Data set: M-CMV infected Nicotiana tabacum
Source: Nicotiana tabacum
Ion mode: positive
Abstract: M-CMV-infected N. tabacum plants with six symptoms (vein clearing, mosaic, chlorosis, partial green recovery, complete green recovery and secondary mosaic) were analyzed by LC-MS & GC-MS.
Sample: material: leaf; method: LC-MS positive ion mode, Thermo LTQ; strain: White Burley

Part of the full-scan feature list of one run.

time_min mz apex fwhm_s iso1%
0.55 231.0 2.2e4 4 -
0.55 431.7 2.0e4 4 -
0.55 597.1 1.9e4 3 -
0.55 474.1 1.9e4 5 -
0.55 717.1 1.8e4 3 -
0.55 491.7 1.8e4 2 -
0.55 588.1 1.7e4 3 -
0.55 254.0 1.7e4 5 -
0.55 644.9 1.7e4 5 -
0.55 748.0 1.6e4 5 -
0.55 831.4 1.6e4 2 -
0.55 318.7 1.4e4 3 -
0.55 581.2 1.4e4 5 -
0.55 940.7 1.3e4 3 -
0.55 617.2 1.3e4 5 -
0.55 669.6 1.3e4 2 -
0.55 766.3 1.3e4 2 -
0.55 604.2 1.2e4 5 -
0.55 258.1 1.2e4 4 -
0.55 984.8 1.1e4 7 -
0.55 239.8 1.1e4 3 -
0.55 755.4 1.0e4 2 -
0.55 920.3 1.0e4 5 -
0.56 252.0 4.8e4 3 -
0.56 222.9 4.6e4 4 -
0.56 142.8 4.5e4 4 -
0.56 922.8 3.4e4 4 -
0.56 696.6 2.6e4 1 -
0.56 161.0 2.4e4 5 -
0.56 349.7 2.3e4 5 -
0.56 815.1 2.2e4 2 -
0.56 552.7 2.2e4 3 -
0.56 739.2 2.2e4 2 -
0.56 430.6 2.1e4 3 -
0.56 589.1 2.1e4 5 -
0.56 760.0 2.1e4 5 -
0.56 260.6 2.0e4 3 -
0.56 725.0 2.0e4 2 -
0.56 302.7 2.0e4 7 -
0.56 734.7 1.9e4 5 -
0.56 847.8 1.7e4 3 -
0.56 925.2 1.6e4 4 -
0.56 695.5 1.5e4 2 -
0.56 627.2 1.4e4 5 -
0.56 380.1 1.4e4 2 -
0.56 585.0 1.4e4 5 -
0.56 845.4 1.4e4 4 -
0.56 877.9 1.4e4 5 -
0.56 674.4 1.4e4 5 -
0.56 820.2 1.4e4 4 -
0.56 424.1 1.4e4 3 -
0.56 142.2 1.3e4 6 -
0.56 649.1 1.3e4 5 -
0.56 571.0 1.3e4 6 -
0.56 705.8 1.3e4 3 -
0.56 719.0 1.2e4 3 -
0.56 677.5 1.1e4 3 -
0.57 416.0 4.7e4 4 -
0.57 117.1 4.5e4 4 -
0.57 134.1 4.4e4 5 -
0.57 515.1 3.2e4 5 -
0.57 305.0 2.8e4 7 -
0.57 414.7 2.7e4 5 -
0.57 277.0 2.5e4 5 -
0.57 728.9 2.3e4 5 -
0.57 444.2 2.2e4 5 -
0.57 255.1 2.1e4 2 -
0.57 994.6 2.0e4 2 -
0.57 330.8 2.0e4 3 -
0.57 911.2 1.9e4 4 -
0.57 699.6 1.8e4 3 -
0.57 574.0 1.8e4 7 -
0.57 558.0 1.7e4 5 -
0.57 690.1 1.6e4 3 -
0.57 446.2 1.6e4 3 46
0.57 644.1 1.5e4 4 -
0.57 86.1 1.5e4 3 -
0.57 888.8 1.2e4 2 -
0.57 483.8 1.1e4 4 -
0.57 505.2 1.1e4 3 -
0.57 799.6 1.1e4 5 -
0.57 659.9 1.0e4 2 -
0.57 416.6 5.3e4 5 -
0.57 688.0 3.2e4 4 -
0.57 496.9 2.4e4 2 -
0.57 601.1 2.3e4 5 -
0.57 475.2 2.3e4 4 -
0.57 738.8 2.1e4 2 -
0.57 486.1 2.0e4 4 -
0.57 502.1 2.0e4 5 -
0.57 757.4 2.0e4 4 -
0.57 990.0 2.0e4 3 -
0.57 287.9 1.9e4 3 -
0.57 481.3 1.9e4 5 -
0.57 646.0 1.9e4 3 -
0.57 346.0 1.9e4 3 -
0.57 429.9 1.8e4 4 -
0.57 269.1 1.8e4 5 -
0.57 682.3 1.8e4 5 -
0.57 675.1 1.7e4 5 -
0.57 706.8 1.7e4 4 -
0.57 540.9 1.7e4 6 -
0.57 999.6 1.6e4 4 -
0.57 473.4 1.5e4 3 -
0.57 420.0 1.5e4 3 -
0.57 774.0 1.5e4 5 -
0.57 533.0 1.5e4 5 -
0.57 899.0 1.5e4 3 -
0.57 776.4 1.4e4 5 -
0.57 318.2 1.4e4 4 -
0.57 334.0 1.4e4 2 -
0.57 363.6 1.3e4 3 -
0.57 723.5 1.3e4 3 -
0.57 861.2 1.2e4 3 -
0.57 596.0 1.2e4 2 -
0.57 681.3 1.2e4 3 -
0.57 811.1 1.1e4 3 -
0.57 884.9 1.1e4 4 -
0.57 781.9 1.1e4 3 -
0.57 749.4 1.0e4 6 -
0.58 286.9 1.8e4 3 -
0.58 441.0 1.1e4 4 -
0.59 284.8 3.2e4 3 -
0.59 350.6 2.9e4 3 -
0.59 145.0 1.7e4 6 -
0.59 843.0 1.0e4 3 -
0.60 317.2 4.1e4 4 -
0.60 205.0 3.2e4 6 -
0.60 171.9 1.6e4 4 -
0.60 735.9 1.4e4 3 -
0.60 733.8 1.2e4 2 -
0.60 943.7 1.1e4 5 -
0.60 186.9 5.9e4 3 -
0.60 520.9 4.0e4 2 -
0.60 451.0 3.5e4 2 -
0.60 550.9 2.9e4 2 -
0.60 351.0 2.9e4 2 33
0.60 298.7 2.8e4 3 -
0.60 239.1 2.7e4 3 -
0.60 618.7 2.6e4 3 -
0.60 300.7 2.5e4 3 -
0.60 434.9 2.3e4 2 -
0.60 436.8 2.2e4 3 -
0.60 173.0 2.1e4 4 -
0.60 704.8 2.0e4 2 -
0.60 353.0 1.9e4 3 -
0.60 818.6 1.8e4 2 -
0.60 453.1 1.7e4 3 -
0.60 686.4 1.6e4 3 -
0.60 552.9 1.5e4 1 -
0.60 480.9 1.4e4 3 -
0.60 535.8 1.4e4 2 -
0.60 736.8 1.2e4 6 52
0.60 636.8 1.2e4 5 -
0.60 866.7 1.1e4 4 -
0.60 565.0 1.0e4 6 -
0.61 323.1 6.2e4 2 22
0.61 572.5 4.1e4 2 -
0.61 602.7 3.1e4 2 29
0.61 252.9 2.8e4 3 -
0.61 325.2 2.0e4 3 -
0.61 770.6 1.9e4 4 52
0.61 201.0 1.8e4 4 -
0.61 238.1 1.8e4 8 -
0.61 339.0 1.7e4 2 -
0.61 772.7 1.6e4 2 -
0.61 748.9 1.5e4 2 -
0.61 620.8 1.4e4 2 -
0.61 687.7 1.2e4 2 -
0.61 690.7 1.2e4 4 -
0.61 954.7 1.2e4 2 -
0.61 918.0 1.2e4 2 -
0.61 902.0 1.0e4 3 -
0.62 656.7 6.1e4 2 -
0.62 490.7 5.8e4 2 -
0.62 504.9 4.7e4 2 -
0.62 658.9 4.1e4 3 -
0.62 742.7 4.1e4 1 -
0.62 574.8 4.0e4 2 -
0.62 740.7 3.8e4 2 55
0.62 672.6 3.4e4 2 23
0.62 756.6 3.2e4 2 -
0.62 588.8 3.2e4 2 -
0.62 826.6 2.7e4 2 -
0.62 786.8 2.5e4 1 -
0.62 506.8 2.3e4 2 -
0.62 824.8 2.1e4 2 72
0.62 590.7 2.1e4 2 -
0.62 908.4 2.0e4 2 -
0.62 758.6 1.9e4 2 -
0.62 910.4 1.7e4 5 -
0.62 724.7 1.6e4 2 -
0.62 823.9 1.6e4 3 -
0.62 661.1 1.5e4 9 -
0.62 854.6 1.5e4 6 45
0.62 924.7 1.4e4 3 -
0.62 726.7 1.4e4 3 -
0.62 744.7 1.2e4 5 -
0.62 456.9 1.2e4 3 -
0.62 856.6 1.1e4 2 74
